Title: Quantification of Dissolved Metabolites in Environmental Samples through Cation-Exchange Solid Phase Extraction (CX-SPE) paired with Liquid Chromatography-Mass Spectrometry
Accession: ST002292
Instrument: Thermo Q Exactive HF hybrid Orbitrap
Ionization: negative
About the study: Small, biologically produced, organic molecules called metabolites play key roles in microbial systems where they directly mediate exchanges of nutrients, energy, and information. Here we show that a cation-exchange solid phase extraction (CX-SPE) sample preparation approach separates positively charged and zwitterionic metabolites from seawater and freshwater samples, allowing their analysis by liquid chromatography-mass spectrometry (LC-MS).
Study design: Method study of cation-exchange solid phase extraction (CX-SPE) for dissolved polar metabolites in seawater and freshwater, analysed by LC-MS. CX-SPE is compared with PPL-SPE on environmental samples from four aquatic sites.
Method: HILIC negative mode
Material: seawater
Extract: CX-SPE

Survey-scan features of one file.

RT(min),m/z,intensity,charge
4.22,191.094,9.0e4,-
4.22,188.057,8.6e4,-
4.22,174.067,8.6e4,-
4.22,134.059,8.3e4,-
4.22,135.031,8.2e4,-
4.22,84.027,8.1e4,-
4.22,151.062,8.0e4,-
4.22,228.089,7.8e4,-
4.22,146.047,7.8e4,-
4.22,149.083,7.4e4,-
4.22,203.094,7.2e4,-
4.22,120.019,7.1e4,-
4.22,191.057,7.1e4,-
4.22,215.105,6.4e4,-
4.22,187.073,6.1e4,-
4.22,218.105,5.5e4,-
4.22,257.116,5.3e4,-
4.22,242.105,5.0e4,-
4.22,255.101,4.9e4,-
4.22,125.071,4.8e4,-
4.22,76.003,4.8e4,-
4.22,211.277,4.8e4,-
4.22,226.074,4.6e4,-
4.22,158.035,4.5e4,-
4.22,93.028,4.3e4,-
4.22,252.101,4.2e4,-
4.22,214.110,4.1e4,-
4.22,222.078,3.9e4,-
4.22,103.028,3.7e4,-
4.24,78.973,5.4e4,-
4.25,61.017,1.3e5,-
4.25,161.035,6.2e4,-
4.25,227.058,4.2e4,-
4.27,227.105,7.7e4,-
4.27,94.997,4.9e4,-
4.27,180.078,4.7e4,-
4.28,328.156,5.5e4,-
4.28,61.018,4.8e4,-
4.28,269.249,3.9e4,-
4.30,232.925,1.4e5,-
4.30,238.128,7.8e4,-
4.30,94.962,4.9e4,-
4.30,134.972,3.9e4,-
4.32,194.906,9.6e4,-
4.32,212.018,6.4e4,-
4.32,108.995,5.3e4,-
4.32,111.008,4.5e4,-
4.32,228.205,4.2e4,-
4.32,93.018,3.8e4,-
4.35,139.998,7.4e4,-
4.35,82.960,4.6e4,-
4.35,137.071,4.5e4,-
4.35,131.044,4.4e4,-
4.36,167.053,1.2e5,-
4.36,94.962,4.7e4,-
4.36,260.130,4.4e4,-
4.36,113.023,4.4e4,-
4.38,137.035,2.1e5,-
4.38,108.019,2.1e5,-
4.38,104.024,1.3e5,-
4.38,193.073,4.7e4,-
4.38,61.009,4.4e4,-
4.38,165.981,4.1e4,-
4.39,173.957,1.2e5,-
4.39,288.910,5.3e4,-
4.41,194.940,6.1e4,-
4.41,155.946,5.7e4,-
4.49,134.035,3.3e5,-
4.49,150.067,3.2e5,-
4.49,66.009,2.9e5,-
4.49,122.035,2.8e5,-
4.49,124.051,2.7e5,-
4.49,111.055,2.6e5,-
4.49,95.024,2.4e5,-
4.49,65.997,2.4e5,-
4.49,146.072,2.4e5,-
4.49,175.062,2.3e5,-
4.49,177.078,2.2e5,-
4.49,138.067,2.1e5,-
4.49,96.056,2.0e5,-
4.49,173.083,2.0e5,-
4.49,123.067,1.9e5,-
4.49,99.019,1.9e5,-
4.49,108.019,1.6e5,-
4.49,202.073,1.4e5,-
4.49,134.071,1.4e5,-
4.49,174.078,1.3e5,-
4.49,190.073,1.3e5,-
4.49,148.062,1.3e5,-
4.49,104.024,1.2e5,-
4.49,69.008,1.1e5,-
4.49,158.047,9.7e4,-
4.49,165.078,8.5e4,-
4.49,94.040,8.3e4,-
4.49,84.019,7.6e4,-
4.49,176.083,7.0e4,-
4.49,98.035,6.8e4,-
4.49,61.027,6.7e4,-
4.49,151.062,6.7e4,-
4.49,152.046,6.0e4,-
